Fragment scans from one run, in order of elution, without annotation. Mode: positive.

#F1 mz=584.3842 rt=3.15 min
mass/charge	Abundance
105.073	2
107.086	2
113.060	29
114.060	4
119.088	2
121.031	4
133.099	2
141.059	3
145.104	3
157.106	2
277.182	13
278.186	2
283.203	3
318.206	2
345.244	30
346.249	8
347.259	4
406.333	12
407.332	2
421.224	2
581.263	1
584.379	100

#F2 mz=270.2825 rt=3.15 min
mass/charge	Abundance
95.083	6
105.067	7
107.085	8
109.098	9
119.085	9
133.099	4
134.104	7
145.100	13
146.113	5
157.099	10
159.117	11
211.154	7
213.165	6
226.062	6
270.284	100

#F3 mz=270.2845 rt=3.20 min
mass/charge	Abundance
91.051	11
95.085	16
105.071	22
107.087	6
117.075	12
119.086	34
121.103	26
133.099	12
143.087	8
145.109	15
146.103	7
147.116	16
148.120	6
157.101	11
159.119	8
161.129	8
171.116	8
173.211	8
185.133	10
213.169	23
226.254	7
270.282	100

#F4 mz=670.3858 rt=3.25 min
mass/charge	Abundance
104.106	7
113.060	73
114.063	5
119.086	3
121.102	4
141.056	12
142.063	5
209.122	5
277.183	17
278.186	4
327.230	2
345.244	34
346.250	9
347.258	14
404.317	6
406.333	22
407.339	6
584.379	7
626.391	100
627.394	39
628.395	8
670.381	90

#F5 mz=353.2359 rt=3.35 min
mass/charge	Abundance
147.046	9
151.040	5
193.052	5
207.068	10
322.120	11
323.110	4
350.120	14
351.209	12
353.231	100

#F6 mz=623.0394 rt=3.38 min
mass/charge	Abundance
227.929	8
245.942	7
247.934	8
267.945	7
269.938	8
274.934	8
287.952	10
289.946	20
290.932	8
331.959	19
333.951	8
351.963	12
393.972	26
413.980	18
415.977	8
455.987	20
475.992	24
477.990	29
540.005	100
541.006	9
558.017	31
623.031	71

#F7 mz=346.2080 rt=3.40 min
mass/charge	Abundance
91.052	12
94.065	6
105.036	15
122.097	35
123.099	5
224.163	33
225.165	5
226.187	4
244.133	9
262.142	8
346.206	100

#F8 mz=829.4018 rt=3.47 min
mass/charge	Abundance
109.073	11
121.103	9
137.073	14
177.055	11
179.073	8
194.146	18
250.155	100
251.156	10
269.116	8
293.128	12
305.106	8
309.135	9
310.189	16
311.191	14
312.215	8
338.188	32
339.189	7
356.193	7
367.215	7
596.962	7
724.348	7
783.394	7

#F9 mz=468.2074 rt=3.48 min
mass/charge	Abundance
95.084	6
128.039	5
129.015	5
144.101	18
163.054	5
169.098	5
177.052	5
203.181	7
252.131	4
255.156	5
270.140	4
288.144	8
306.157	11
367.182	7
432.196	6
449.256	4
450.198	41
451.194	7
452.198	6
465.235	7
466.254	5
468.208	100

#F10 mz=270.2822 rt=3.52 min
mass/charge	Abundance
105.076	8
107.086	5
119.084	16
121.103	8
131.087	9
143.084	4
145.103	7
147.114	5
149.134	8
174.134	7
215.178	4
270.280	100

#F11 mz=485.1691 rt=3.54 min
mass/charge	Abundance
109.031	3
110.072	3
111.041	2
117.033	5
127.032	3
145.029	49
146.027	6
149.059	4
177.056	100
178.060	16
231.069	7
232.073	3
233.094	3
243.098	3
253.770	3
268.072	2
305.102	5
337.109	5
483.263	2

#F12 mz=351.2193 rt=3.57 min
mass/charge	Abundance
109.104	85
119.053	29
147.047	59
160.119	43
161.048	44
175.041	92
207.069	100

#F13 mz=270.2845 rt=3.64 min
mass/charge	Abundance
96.087	8
105.067	25
119.087	13
133.104	9
145.101	5
157.111	6
173.134	7
215.178	9
270.284	100

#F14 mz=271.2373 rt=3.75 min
mass/charge	Abundance
93.068	48
95.081	25
96.087	36
105.069	100
107.083	57
123.118	51
131.088	33
133.094	53
161.133	28
172.126	29
211.149	27
269.233	25

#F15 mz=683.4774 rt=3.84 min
mass/charge	Abundance
97.033	5
127.035	3
145.049	4
169.090	3
195.095	4
204.073	3
206.943	3
238.173	3
244.127	4
261.028	4
263.113	3
301.068	11
302.083	6
337.112	6
351.213	14
353.231	100
354.236	18
355.238	3
435.267	3
639.340	15
640.343	6
681.368	3

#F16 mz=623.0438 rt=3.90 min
mass/charge	Abundance
245.943	8
269.939	9
274.935	10
287.952	14
289.946	11
290.932	7
291.939	8
311.952	7
329.961	8
331.956	22
351.962	9
373.969	8
393.973	24
413.978	13
415.973	14
455.988	18
457.982	8
475.992	25
477.990	37
540.005	100
541.007	9
558.017	36

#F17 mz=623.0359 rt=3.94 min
mass/charge	Abundance
186.966	8
248.924	8
269.947	9
274.934	9
287.953	12
289.947	13
290.932	11
292.927	8
331.956	18
351.964	15
352.950	7
393.974	29
413.980	14
415.972	18
455.988	24
457.986	9
475.994	26
477.991	31
540.007	100
541.010	13
558.016	35
623.033	87

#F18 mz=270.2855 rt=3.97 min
mass/charge	Abundance
147.117	10
159.112	9
161.133	4
196.072	5
215.184	10
241.100	6
270.283	100

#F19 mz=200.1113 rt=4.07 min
mass/charge	Abundance
91.053	5
94.024	4
105.070	14
106.064	27
108.044	14
109.053	100
110.054	6
117.062	6
119.088	14
129.070	11
130.079	19
131.083	11
143.088	6
144.095	22
145.102	42
148.068	6
157.099	7
158.109	4
159.117	11
167.074	6
185.088	9
200.110	15

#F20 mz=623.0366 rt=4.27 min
mass/charge	Abundance
229.923	6
245.942	6
250.913	6
267.942	8
269.940	13
274.937	7
287.951	8
289.946	7
331.957	13
351.962	9
373.961	6
393.971	18
413.974	10
415.975	12
455.986	14
475.989	18
477.988	35
478.977	6
540.004	100
541.009	12
558.016	32
623.030	67

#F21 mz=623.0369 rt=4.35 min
mass/charge	Abundance
125.994	8
186.965	9
247.933	8
269.939	17
274.935	9
287.948	13
289.950	15
290.929	8
311.951	13
331.957	19
351.961	9
393.968	24
413.976	15
415.974	10
455.989	17
457.979	9
475.990	27
477.989	41
540.003	100
541.005	10
558.013	35
623.029	81

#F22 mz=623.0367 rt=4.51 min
mass/charge	Abundance
125.990	9
245.940	11
267.946	11
269.941	9
287.948	9
289.946	12
290.930	13
309.953	8
331.956	23
351.964	13
353.962	10
393.969	32
395.973	9
413.975	16
415.975	13
455.991	18
475.995	24
477.989	31
540.007	100
541.007	12
558.016	39
623.032	87

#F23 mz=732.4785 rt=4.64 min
mass/charge	Abundance
95.084	5
97.065	10
98.095	24
99.079	10
101.060	5
125.059	9
142.124	100
143.127	8
145.091	4
157.092	4
160.136	4
189.111	4
215.110	4
225.093	6
250.258	4
280.264	24
281.269	6
298.279	28
299.281	6
316.287	74
317.290	14
449.217	4

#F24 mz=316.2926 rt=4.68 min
mass/charge	Abundance
91.054	13
93.065	8
95.083	22
105.069	12
107.086	5
116.070	5
119.082	8
121.098	8
122.094	6
154.126	4
170.194	5
234.229	5
236.237	8
250.258	26
251.253	16
262.253	31
263.255	6
268.263	6
280.267	100
281.270	29
298.278	69
299.277	12

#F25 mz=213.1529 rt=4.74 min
mass/charge	Abundance
91.054	23
93.069	10
95.083	12
97.064	23
105.070	17
107.085	27
109.067	15
111.045	100
117.068	15
119.088	7
125.059	77
126.065	13
127.071	5
129.073	5
135.087	17
137.063	6
138.073	6
139.075	9
145.100	19
152.081	10
163.111	10
195.142	6

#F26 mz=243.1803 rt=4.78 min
mass/charge	Abundance
91.052	24
103.053	15
105.066	28
107.047	11
115.055	88
116.061	13
117.070	42
127.055	7
128.062	100
129.071	37
130.078	11
131.080	15
141.070	26
142.078	10
143.085	11
145.065	15
153.070	25
154.077	13
155.078	27
158.073	7
167.088	8
171.083	7

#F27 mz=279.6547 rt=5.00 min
mass/charge	Abundance
98.986	14
104.102	53
110.974	21
112.990	22
118.919	24
125.000	100
128.982	12
131.001	25
131.087	21
136.933	48
162.952	18
172.949	17
180.958	12
184.075	55
185.050	30
192.963	26
216.983	17
228.982	16
239.105	14
240.100	24
240.281	17

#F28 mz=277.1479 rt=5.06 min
mass/charge	Abundance
104.102	66
112.991	94
119.020	36
125.006	100
131.004	43
137.026	29
141.046	31
154.945	30
162.947	48
180.955	41
184.075	50
192.953	27
198.977	44
216.982	78
228.978	32
250.123	41

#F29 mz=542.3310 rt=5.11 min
mass/charge	Abundance
104.105	10
110.072	6
146.982	14
172.120	6
240.082	4
243.121	4
283.169	9
284.994	5
325.109	5
333.146	8
337.278	21
338.271	4
407.177	6
412.238	5
473.189	6
483.247	100
484.244	32
485.246	15
538.308	19
539.305	44
540.307	24
542.334	5

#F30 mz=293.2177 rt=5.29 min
mass/charge	Abundance
91.053	45
92.058	10
93.067	84
95.046	18
105.069	49
107.051	90
117.071	32
118.078	19
119.085	14
121.101	41
131.083	11
133.098	12
135.086	11
145.109	13
147.125	10
149.096	100
153.134	11
197.130	12
219.129	13
229.196	14
257.194	10
275.203	33

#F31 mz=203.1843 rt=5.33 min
mass/charge	Abundance
91.054	45
92.060	4
93.069	11
95.084	32
96.087	7
105.070	70
106.074	6
107.085	22
109.103	8
117.070	5
119.087	58
120.090	6
121.101	9
131.084	7
132.091	6
133.100	27
134.107	3
135.118	4
145.101	6
146.109	7
147.118	100
148.121	18

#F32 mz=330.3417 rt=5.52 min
mass/charge	Abundance
102.091	6
107.047	2
109.064	4
189.161	2
196.173	3
269.287	2
270.278	2
286.303	2
302.905	3
312.327	14
330.339	100

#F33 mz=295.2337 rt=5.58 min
mass/charge	Abundance
91.053	60
93.068	53
95.051	78
105.069	80
107.086	58
117.071	10
119.086	42
121.098	18
123.088	15
129.069	12
131.086	14
133.101	41
143.084	11
145.103	11
147.112	17
151.112	42
165.128	81
231.212	14
249.224	30
259.205	11
277.219	100
278.224	17

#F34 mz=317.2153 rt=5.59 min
mass/charge	Abundance
107.056	4
129.073	4
228.176	5
317.212	100

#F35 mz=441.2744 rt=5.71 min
mass/charge	Abundance
95.084	16
98.980	11
121.103	14
155.011	33
169.029	18
218.103	11
247.227	13
259.124	15
266.265	24
271.225	10
287.155	19
291.234	17
313.276	60
325.351	15
339.295	39
340.298	100
341.298	50
394.236	11
416.235	11
438.257	68
438.752	27
439.256	36

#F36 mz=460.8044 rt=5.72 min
mass/charge	Abundance
95.081	6
97.102	10
121.067	7
195.005	11
263.232	6
291.238	7
304.222	6
339.291	67
340.297	17
341.294	10
361.253	7
379.287	15
387.311	7
407.202	8
441.241	13
442.244	6
459.246	100

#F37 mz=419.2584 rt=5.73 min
mass/charge	Abundance
126.053	23
154.055	100
155.010	45
184.074	37
228.093	42
230.119	31
248.253	44
281.134	33
320.666	31
331.225	22
365.673	21
374.195	45
374.683	33
387.691	23
388.184	47
388.698	29
416.243	79
416.749	84
417.240	62
417.693	42

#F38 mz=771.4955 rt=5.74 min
mass/charge	Abundance
199.096	1
214.119	1
243.122	1
287.147	1
685.372	1
771.489	100

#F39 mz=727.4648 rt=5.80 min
mass/charge	Abundance
111.044	1
142.059	2
155.074	1
170.092	1
171.064	1
199.098	1
200.109	1
259.126	1
305.095	1
331.175	1
337.092	1
345.939	1
375.227	1
391.201	1
463.262	1
468.375	1
469.351	1
507.292	1
639.409	1
723.470	1
725.456	1
727.458	100

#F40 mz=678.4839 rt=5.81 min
mass/charge	Abundance
103.047	14
119.083	21
121.068	11
122.066	10
133.089	11
145.103	11
149.097	8
199.086	8
203.172	10
213.109	7
247.207	100
248.210	36
273.221	10
289.239	14
291.236	63
292.238	24
301.072	12
331.173	10
597.289	8
659.855	8
675.364	29
676.371	14

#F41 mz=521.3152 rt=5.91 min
mass/charge	Abundance
104.105	25
125.000	15
166.062	1
184.075	100
185.074	2
258.111	7
341.305	14
447.284	3
463.306	3
464.303	1
506.358	16
507.364	2

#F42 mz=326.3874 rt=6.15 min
mass/charge	Abundance
184.208	10
186.225	100
187.229	10

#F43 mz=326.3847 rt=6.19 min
mass/charge	Abundance
184.207	1
186.224	14
187.227	2
326.382	100

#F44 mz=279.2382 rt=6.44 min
mass/charge	Abundance
91.053	7
93.068	13
94.073	9
95.084	100
96.086	10
97.095	5
105.067	18
107.086	19
109.101	61
110.102	8
119.085	17
121.100	15
123.119	10
131.086	21
133.101	13
135.116	3
145.106	5
147.118	4
149.132	5
163.147	3
187.150	7
261.225	10

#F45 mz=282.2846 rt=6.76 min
mass/charge	Abundance
107.083	4
111.077	5
114.122	5
149.134	6
154.166	3
156.107	3
170.192	5
184.213	3
185.205	3
198.224	4
205.194	4
226.229	3
240.270	100
241.273	17
265.255	2

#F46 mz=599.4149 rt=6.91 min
mass/charge	Abundance
119.083	29
121.099	29
133.099	26
137.098	24
145.102	26
147.086	35
157.101	21
159.116	24
165.092	33
170.110	19
183.115	19
197.134	20
203.147	47
209.133	23
221.152	100
223.147	30
286.189	18
287.202	31
299.198	30
313.220	24
325.216	18
413.272	19

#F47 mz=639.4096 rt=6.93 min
mass/charge	Abundance
309.184	2
383.219	3
409.280	3
441.254	3
475.282	9
476.284	6
489.291	13
490.294	3
527.373	5
531.367	4
533.331	5
534.331	6
541.389	5
547.332	10
548.342	6
579.358	3
581.361	78
582.360	33
583.359	7
621.382	13
622.396	5
639.401	100

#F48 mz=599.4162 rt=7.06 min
mass/charge	Abundance
109.101	8
119.085	9
121.101	11
135.117	7
145.103	20
157.103	11
165.092	20
197.135	8
207.137	9
221.152	23
263.190	7
285.180	8
287.200	8
299.202	14
463.239	9
534.259	7
535.259	21
536.268	24
594.280	14
595.281	64
596.287	100
597.290	24

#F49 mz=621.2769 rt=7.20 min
mass/charge	Abundance
394.208	6
446.483	5
447.490	6
456.263	4
474.492	6
475.497	8
476.281	4
478.277	7
487.505	5
533.575	30
534.579	10
540.331	19
558.353	6
561.588	100
562.592	41
563.597	8
565.706	13
566.709	4
589.600	7
593.633	46
594.637	18
595.640	3

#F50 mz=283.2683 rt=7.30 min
mass/charge	Abundance
91.052	22
95.080	98
97.066	50
101.055	28
109.101	19
111.074	20
121.102	25
135.119	100
240.275	32
241.268	22
247.253	32

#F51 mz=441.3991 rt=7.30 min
mass/charge	Abundance
93.068	5
95.085	9
97.099	9
107.090	7
109.094	6
123.111	8
135.083	10
140.105	6
149.101	7
152.109	10
163.143	7
177.167	5
217.162	5
219.143	8
233.221	5
331.336	9
349.350	19
350.347	7
405.387	5
423.381	14
424.391	5
441.393	100

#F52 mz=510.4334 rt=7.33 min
mass/charge	Abundance
194.119	2
195.123	1
206.121	4
220.135	1
508.414	16
510.430	100

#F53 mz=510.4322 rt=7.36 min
mass/charge	Abundance
180.101	1
194.117	5
195.134	1
206.120	5
207.129	1
508.415	30
508.716	1
510.430	100

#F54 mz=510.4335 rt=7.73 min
mass/charge	Abundance
121.107	1
147.109	1
148.070	1
159.094	1
194.122	3
206.123	4
207.118	1
220.132	1
222.117	1
235.206	1
310.254	2
311.245	1
492.439	1
508.408	2
510.429	100

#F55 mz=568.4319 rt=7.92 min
mass/charge	Abundance
107.085	41
119.087	100
121.101	44
131.086	67
133.101	82
143.087	54
145.102	81
147.117	43
157.103	67
159.116	60
171.118	61
173.133	45
183.117	66
185.134	46
195.119	61
197.134	55
199.146	40
209.135	71
211.151	48
223.151	60
237.165	41
476.366	95

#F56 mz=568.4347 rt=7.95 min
mass/charge	Abundance
105.069	58
107.085	39
119.086	100
131.086	42
133.101	71
143.086	41
145.103	63
157.103	68
159.116	47
169.104	34
171.121	39
173.133	39
183.117	50
185.134	34
195.118	42
197.135	57
209.134	98
211.149	62
223.150	53
265.198	38
476.366	99
477.367	33

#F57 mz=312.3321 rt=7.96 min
mass/charge	Abundance
270.279	14
312.330	100

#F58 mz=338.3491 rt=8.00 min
mass/charge	Abundance
91.052	22
93.068	72
95.085	93
97.095	49
100.075	54
107.085	74
109.100	42
111.083	49
114.092	49
121.101	54
125.098	35
128.109	22
135.118	58
149.133	38
254.263	18
296.331	62
297.332	17
303.306	100
304.311	27
320.331	20
321.317	100
322.324	16

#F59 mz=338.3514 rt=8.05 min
mass/charge	Abundance
93.067	25
95.084	40
97.094	21
100.076	25
107.087	19
109.102	21
111.082	28
114.095	17
121.101	31
125.097	14
135.119	29
149.136	13
261.257	14
268.270	12
282.278	12
296.325	44
297.332	14
303.307	100
304.308	18
320.331	15
321.316	93
322.320	22

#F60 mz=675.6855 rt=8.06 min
mass/charge	Abundance
95.087	4
101.070	4
107.083	8
109.102	5
111.073	5
121.074	7
155.009	7
171.060	8
215.081	8
226.220	5
251.239	8
303.310	30
321.313	32
322.186	5
322.320	6
338.341	100
339.345	13
340.347	6
422.278	6
489.355	5
575.499	18
673.503	5

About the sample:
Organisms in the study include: Solanum lycopersicum, Capsicum annuum, Solanum umbelliferum
Mass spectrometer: micrOTOF-Q II
Study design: Untargeted LC-MS/MS metabolomics of dissected aerial tissues of nightshade plants (tomato, pepper, bluewitch nightshade) to map metabolite distribution across plant parts for 3D ion maps. Tissue types such as leaf, stem, flower and fruit are compared.
Extract: ethyl acetate:methanol:water 2:2:1
Material: stem
Study: 3D Nightshades MTQ
Tags: Plant, Metabolomics, Untargeted Metabolomics, GNPS, Nightshade
